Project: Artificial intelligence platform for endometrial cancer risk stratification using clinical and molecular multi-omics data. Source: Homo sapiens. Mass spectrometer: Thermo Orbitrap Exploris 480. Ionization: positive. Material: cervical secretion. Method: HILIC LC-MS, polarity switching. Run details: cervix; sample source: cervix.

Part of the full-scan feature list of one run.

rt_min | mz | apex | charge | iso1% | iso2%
4.59 | 281.107 | 1.6e6 | 1 | 12 | -
4.59 | 89.035 | 1.1e6 | - | - | -
4.59 | 260.053 | 7.1e5 | - | - | -
4.59 | 925.081 | 4.0e5 | - | - | -
4.59 | 237.117 | 4.0e5 | - | - | -
4.59 | 717.255 | 3.6e5 | - | - | -
4.59 | 97.076 | 3.4e5 | - | - | -
4.59 | 889.887 | 3.2e5 | - | - | -
4.59 | 726.261 | 2.7e5 | - | - | -
4.59 | 277.176 | 2.5e5 | - | - | -
4.59 | 671.924 | 2.4e5 | 2 | 93 | -
4.59 | 310.133 | 2.4e5 | - | - | -
4.59 | 73.076 | 2.3e5 | - | - | -
4.60 | 252.171 | 1.5e6 | 1 | 13 | -
4.60 | 99.092 | 1.2e6 | - | - | -
4.60 | 103.054 | 9.2e5 | - | - | -
4.60 | 902.817 | 6.1e5 | 2 | 60 | -
4.60 | 947.094 | 5.5e5 | - | - | -
4.60 | 752.276 | 4.5e5 | - | - | -
4.60 | 903.068 | 4.4e5 | - | - | -
4.60 | 752.476 | 4.3e5 | - | - | -
4.60 | 743.671 | 4.2e5 | - | - | -
4.60 | 284.065 | 3.5e5 | - | - | -
4.60 | 734.665 | 3.4e5 | - | - | -
4.60 | 629.902 | 3.2e5 | 3 | 63 | -
4.60 | 672.174 | 3.2e5 | 2 | 49 | -
4.60 | 913.573 | 3.1e5 | 1 | 76 | -
4.60 | 935.586 | 2.8e5 | 2 | 160 | -
4.60 | 752.075 | 2.8e5 | - | - | -
4.60 | 683.431 | 2.5e5 | - | - | -
4.60 | 919.906 | 2.4e5 | - | - | -
4.60 | 138.055 | 2.2e5 | - | - | -
4.62 | 130.097 | 7.8e5 | - | - | -
4.62 | 210.050 | 6.3e5 | - | - | -
4.62 | 227.086 | 6.2e5 | - | - | -
4.62 | 924.830 | 5.0e5 | 2 | 76 | -
4.62 | 913.823 | 4.7e5 | 2 | 76 | -
4.62 | 458.348 | 3.4e5 | - | - | -
4.62 | 743.872 | 2.9e5 | - | - | -
4.62 | 752.676 | 2.8e5 | - | - | -
